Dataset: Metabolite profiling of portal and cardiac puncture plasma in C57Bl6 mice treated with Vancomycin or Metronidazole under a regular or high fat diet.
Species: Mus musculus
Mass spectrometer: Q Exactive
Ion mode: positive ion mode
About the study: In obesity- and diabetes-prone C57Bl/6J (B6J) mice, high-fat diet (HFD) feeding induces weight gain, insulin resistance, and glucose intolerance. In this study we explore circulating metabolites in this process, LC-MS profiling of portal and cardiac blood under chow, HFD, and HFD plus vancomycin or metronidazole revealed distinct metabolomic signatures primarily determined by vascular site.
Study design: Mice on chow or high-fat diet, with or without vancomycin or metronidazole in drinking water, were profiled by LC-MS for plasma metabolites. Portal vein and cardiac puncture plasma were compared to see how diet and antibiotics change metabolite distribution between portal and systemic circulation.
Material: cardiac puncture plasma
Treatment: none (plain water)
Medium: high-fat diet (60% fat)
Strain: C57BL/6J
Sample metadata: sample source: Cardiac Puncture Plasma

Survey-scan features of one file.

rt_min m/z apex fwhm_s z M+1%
1.92 167.069 7.0e5 8 - -
1.92 438.376 6.8e5 2 - -
1.92 299.145 4.1e5 3 - -
1.92 353.230 3.0e5 2 - -
1.92 149.095 3.0e5 5 - -
1.92 683.128 2.9e5 4 - -
1.92 358.109 2.6e5 2 - -
1.92 200.091 2.3e5 3 - -
1.93 289.163 2.3e6 2 - -
1.93 402.085 2.2e6 2 1 14
1.93 668.453 1.6e6 2 1 45
1.93 755.553 1.5e6 2 1 46
1.93 234.132 1.5e6 2 - -
1.93 700.566 1.4e6 2 1 36
1.93 389.151 1.3e6 2 1 25
1.93 226.179 1.2e6 3 - -
1.93 784.659 1.1e6 2 1 49
1.93 139.075 1.1e6 5 - -
1.93 380.334 1.0e6 2 1 26
1.93 280.173 9.5e5 2 - -
1.93 253.118 8.6e5 3 - -
1.93 302.230 8.6e5 2 - -
1.93 344.094 6.3e5 2 - -
1.93 756.627 6.3e5 2 1 41
1.93 738.528 6.2e5 2 1 53
1.93 127.075 6.1e5 6 - -
1.93 205.106 5.8e5 2 - -
1.93 452.392 5.3e5 2 - -
1.93 242.210 4.9e5 3 - -
1.93 193.158 4.9e5 2 - -
1.93 345.142 4.6e5 2 - -
1.93 216.158 4.4e5 2 - -
1.93 328.318 4.2e5 2 - -
1.93 359.121 4.1e5 2 - -
1.93 386.141 4.1e5 2 - -
1.93 462.264 4.1e5 2 - -
1.93 511.347 4.0e5 2 - -
1.93 347.158 4.0e5 3 - -
1.93 215.163 3.9e5 3 - -
1.93 405.127 3.8e5 2 - -
1.93 783.585 3.6e5 2 - -
1.93 152.070 3.4e5 4 - -
1.93 212.091 3.3e5 4 - -
1.93 363.308 3.2e5 2 - -
1.93 472.225 3.0e5 2 - -
1.93 235.153 2.9e5 1 - -
1.93 226.106 2.8e5 5 - -
1.93 716.561 2.6e5 2 - -
1.93 466.407 2.5e5 1 - -
1.93 172.132 2.3e5 6 - -
1.93 360.161 2.3e5 2 - -
1.93 278.158 2.1e5 4 - -
1.93 480.275 3.1e6 2 1 25
1.93 214.179 3.0e6 2 1 12
1.93 301.116 2.9e6 3 1 18
1.93 76.272 2.4e6 2 - -
1.93 333.142 2.3e6 3 1 21
1.93 263.147 2.2e6 2 1 14
1.93 243.121 2.2e6 4 1 15
1.93 244.189 1.6e6 2 1 16
1.93 76.271 1.4e6 2 - -
1.93 361.137 1.1e6 2 1 22
1.93 211.168 7.9e5 2 - -
1.93 76.384 7.8e5 2 - -
1.93 342.064 7.6e5 2 - -
1.93 347.219 7.3e5 2 - -
1.93 499.054 7.1e5 8 - -
1.93 306.189 6.9e5 2 - -
1.93 424.361 6.8e5 2 - -
1.93 436.231 6.1e5 2 - -
1.93 782.644 5.8e5 2 1 56
1.93 256.225 5.8e5 2 - -
1.93 377.168 5.6e5 1 - -
1.93 198.075 5.4e5 2 - -
1.93 261.132 5.4e5 4 - -
1.93 559.171 5.0e5 2 - -
1.93 370.059 4.9e5 2 - -
1.93 172.169 4.8e5 2 - -
1.93 209.153 3.9e5 3 - -
1.93 154.085 3.5e5 3 - -
1.93 279.091 3.3e5 2 - -
1.93 442.057 3.3e5 9 - -
1.93 285.129 3.2e5 3 - -
1.93 219.158 3.2e5 2 - -
1.93 734.572 3.0e5 1 - -
1.93 508.205 3.0e5 2 - -
1.93 270.176 3.0e5 4 - -
1.93 390.135 2.9e5 2 - -
1.93 249.132 2.7e5 2 - -
1.93 766.647 2.7e5 2 - -
1.93 543.372 2.6e5 2 - -
1.93 331.173 2.3e5 2 - -
1.93 496.418 2.1e5 2 - -
1.93 160.057 2.1e5 2 - -
1.93 111.080 2.1e5 6 - -
1.93 503.312 1.9e5 1 - -
1.94 258.058 9.8e5 3 - -
1.94 326.303 4.6e5 2 - -
1.94 531.307 4.6e5 3 1 31
1.94 198.052 4.2e5 2 - -
1.94 265.080 3.9e5 4 - -
1.94 76.382 3.5e5 2 - -
1.94 183.077 3.2e5 2 - -
1.94 346.146 3.0e5 2 - -
1.94 212.163 2.8e5 2 - -
1.94 709.449 2.8e5 2 - -
1.94 204.076 2.7e5 4 - -
1.94 190.143 2.7e5 3 - -
1.94 102.710 2.6e5 2 - -
1.94 198.148 2.4e5 2 - -
1.94 197.153 2.4e5 2 - -
1.94 171.614 2.3e5 2 - -
1.94 143.106 2.3e5 4 - -
1.94 363.152 2.3e5 2 - -
1.94 93.069 1.8e5 7 - -
1.94 163.132 1.6e6 6 1 9
1.94 246.058 1.6e6 2 1 16
1.94 288.215 8.7e5 2 - -
1.94 232.042 8.3e5 1 - -
1.94 496.270 7.6e5 2 1 34
1.94 167.106 6.5e5 14 - -
1.94 181.025 4.7e5 4 - -
1.94 300.287 4.1e5 2 - -
1.94 132.101 4.0e5 4 - -
1.94 242.173 3.8e5 2 - -
1.94 247.053 3.7e5 2 - -
1.94 256.189 3.4e5 3 - -
1.94 200.164 3.3e5 2 - -
1.94 273.069 2.8e5 1 - -
1.94 348.272 2.8e5 2 - -
1.94 482.403 2.7e5 2 - -
1.94 115.075 2.5e5 2 - -
1.94 290.166 2.5e5 3 - -
1.94 468.387 2.3e5 2 - -
1.94 252.143 2.1e5 2 - -
1.94 682.555 1.9e5 2 - -
1.94 107.070 1.9e5 3 - -
1.95 71.085 9.3e5 3 - -
1.95 173.116 8.5e5 10 - -
1.95 274.199 4.9e5 4 - -
1.95 216.195 3.2e5 3 - -
1.95 244.226 2.9e5 2 - -
1.95 324.288 2.5e5 1 - -
1.95 184.132 2.4e5 4 - -
1.95 156.101 2.3e5 2 - -
1.95 201.148 2.0e5 2 - -
1.95 287.084 1.9e5 1 - -
1.95 158.026 1.4e6 5 - -
1.95 394.220 1.1e6 3 1 27
1.95 141.000 5.1e5 5 - -
1.95 304.298 5.0e5 5 - -
1.95 111.020 3.2e5 4 - -
1.95 131.106 3.2e5 5 - -
1.95 514.281 2.7e5 2 - -
1.95 207.158 2.2e6 5 - -
1.95 87.080 5.5e5 4 - -
1.95 131.533 5.2e5 3 - -
1.95 105.090 4.7e5 5 - -
1.95 344.225 3.2e5 12 - -
1.95 219.021 2.9e5 4 - -
1.96 286.210 9.4e5 6 - -
1.96 682.121 4.0e5 3 - -
1.96 332.329 3.1e5 5 - -
1.96 130.049 2.7e5 4 - -
1.96 130.158 1.8e5 6 - -
1.96 220.070 1.8e5 3 - -
1.97 140.106 4.7e5 8 - -
1.97 224.184 3.6e5 5 - -
1.97 73.064 2.0e5 5 - -
1.97 83.060 9.5e5 4 - -
1.97 269.184 5.7e5 6 1 22
1.97 262.178 3.5e5 6 - -
1.97 131.117 3.5e5 4 - -
1.97 208.161 2.7e5 5 - -
1.98 133.085 2.3e5 6 - -
1.98 89.059 1.9e5 16 - -
1.98 170.117 1.9e5 5 - -
1.99 274.076 9.5e5 8 - -
1.99 206.065 3.9e5 4 - -
1.99 203.127 2.0e5 4 - -
1.99 171.064 2.0e5 22 - -
1.99 189.063 1.9e5 4 - -
1.99 244.062 1.3e6 4 - -
1.99 300.199 6.5e5 15 - -
1.99 256.174 5.9e5 19 - -
1.99 232.068 4.3e5 5 - -
1.99 334.073 3.1e5 6 - -
1.99 196.125 3.1e5 16 - -
1.99 145.060 2.5e5 3 - -
1.99 182.019 2.4e5 4 - -
2.00 217.056 3.8e5 10 - -
2.00 190.085 2.5e5 5 - -
2.00 79.021 4.8e5 30 - -
2.00 283.173 4.3e5 11 - -
2.00 276.128 1.9e5 7 - -
2.00 336.051 6.4e5 10 - -
2.00 393.048 3.3e5 9 - -
2.00 391.051 3.0e5 9 - -
2.00 250.054 3.0e5 6 - -
2.01 338.048 1.2e6 9 - -
